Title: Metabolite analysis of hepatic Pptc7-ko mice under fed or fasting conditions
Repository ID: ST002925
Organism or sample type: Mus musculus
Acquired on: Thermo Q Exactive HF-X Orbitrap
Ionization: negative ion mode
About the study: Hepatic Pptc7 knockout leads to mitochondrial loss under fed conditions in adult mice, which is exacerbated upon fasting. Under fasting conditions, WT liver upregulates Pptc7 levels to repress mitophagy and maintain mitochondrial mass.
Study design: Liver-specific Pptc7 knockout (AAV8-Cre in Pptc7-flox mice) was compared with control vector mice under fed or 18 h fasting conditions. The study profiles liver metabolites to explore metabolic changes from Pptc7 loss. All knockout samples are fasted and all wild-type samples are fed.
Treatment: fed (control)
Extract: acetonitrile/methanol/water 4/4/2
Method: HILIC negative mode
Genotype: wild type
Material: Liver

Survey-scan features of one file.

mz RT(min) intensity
146.965 0.03 6.9e7
141.016 0.03 6.6e7
310.902 0.03 3.9e7
143.991 0.03 9.6e6
119.034 0.06 1.4e7
89.023 0.07 1.1e7
314.928 0.19 1.1e7
82.953 0.34 9.1e6
473.283 0.43 3.9e7
321.211 0.43 1.5e7
265.148 0.44 5.8e8
465.305 0.44 5.5e8
309.174 0.44 1.6e8
293.180 0.44 1.2e8
463.289 0.44 4.0e7
337.206 0.44 3.0e7
381.232 0.44 2.1e7
477.305 0.44 1.8e7
479.321 0.44 1.6e7
485.282 0.44 1.2e7
547.308 0.44 6.6e6
279.164 0.44 6.4e6
353.201 0.45 8.2e7
425.258 0.45 7.9e6
339.200 0.45 7.0e7
397.227 0.45 4.3e7
335.060 0.45 3.2e7
547.267 0.45 1.3e7
533.251 0.45 9.9e6
450.290 0.45 8.6e6
409.227 0.45 8.5e6
312.095 0.45 7.2e6
325.184 0.46 8.2e7
432.279 0.46 7.7e7
574.452 0.46 5.0e7
588.468 0.46 2.5e7
250.145 0.46 1.9e7
441.253 0.46 1.4e7
560.436 0.46 1.1e7
481.300 0.46 1.0e7
